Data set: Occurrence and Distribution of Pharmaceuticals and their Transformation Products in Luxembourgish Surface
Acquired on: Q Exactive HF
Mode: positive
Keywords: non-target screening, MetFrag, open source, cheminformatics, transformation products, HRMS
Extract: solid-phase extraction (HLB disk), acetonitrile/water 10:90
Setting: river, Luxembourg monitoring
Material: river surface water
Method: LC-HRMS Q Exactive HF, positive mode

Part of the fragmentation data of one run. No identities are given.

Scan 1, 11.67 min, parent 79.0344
mass	intensity
61.0109	34.1
62.0187	8.2
62.9901	3.5
63.9979	100.0

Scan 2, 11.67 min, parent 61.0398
mass	intensity
61.0109	36.0
61.0287	7.7
61.0399	59.0
61.0650	100.0
61.0844	32.8

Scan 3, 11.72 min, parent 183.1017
mass	intensity
55.0546	3.4
57.0702	3.6
67.0545	4.5
81.0700	5.3
93.0701	8.1
95.0492	6.2
95.0857	29.2
97.0650	4.2
98.9843	5.0
99.0441	14.5
104.9633	3.9
105.0336	4.1
105.0701	6.1
109.0652	4.8
109.1013	13.1
113.0596	3.5
119.0857	12.0
121.1015	5.9
123.0442	4.8
123.0807	27.4
125.0598	8.4
127.0755	4.1
137.0597	4.1
137.0964	37.2
141.0913	5.0
144.9978	4.4
147.0806	9.6
150.9514	4.3
151.0393	5.3
155.0861	3.8
155.1066	4.5
165.0913	26.0
165.1026	3.5
166.9850	4.5
171.0132	3.5
183.1018	100.0

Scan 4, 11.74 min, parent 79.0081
mass	intensity
61.0108	34.6
62.0186	8.3
62.9901	3.5
63.9979	100.0

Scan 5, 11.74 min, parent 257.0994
mass	intensity
62.8958	1.0
95.0858	1.1
109.1017	1.1
121.0393	1.1
129.0527	1.7
154.1591	1.5
159.1178	1.2
169.1019	1.4
171.0829	1.0
177.1026	1.6
180.0635	2.5
183.1171	1.5
197.0968	1.4
197.1332	1.8
201.1288	1.2
210.1525	1.2
210.1631	1.6
211.0751	1.3
211.1126	2.3
211.1235	1.0
213.1279	1.4
215.1071	1.4
229.0507	1.1
229.1226	1.7
229.1599	1.1
242.9304	1.4
245.8423	1.1
257.1003	100.0

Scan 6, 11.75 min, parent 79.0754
mass	intensity
61.0108	34.4
62.0186	8.4
62.9901	3.6
63.9978	100.0

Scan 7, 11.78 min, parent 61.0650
mass	intensity
61.0109	32.6
61.0287	6.4
61.0399	45.4
61.0650	100.0
61.0844	28.7

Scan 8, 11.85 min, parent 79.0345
mass	intensity
61.0109	34.4
62.0187	8.4
62.9901	3.7
63.9979	100.0

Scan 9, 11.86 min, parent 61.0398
mass	intensity
61.0109	37.9
61.0287	8.2
61.0399	52.7
61.0650	100.0
61.0844	29.2

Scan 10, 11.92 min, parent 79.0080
mass	intensity
61.0109	34.5
62.0187	8.5
62.9901	3.5
63.9979	100.0

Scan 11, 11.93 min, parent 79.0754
mass	intensity
61.0108	34.3
62.0187	8.5
62.9901	3.5
63.9979	100.0

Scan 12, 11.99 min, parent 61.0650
mass	intensity
61.0109	38.1
61.0287	6.6
61.0399	50.0
61.0651	100.0
61.0844	29.9
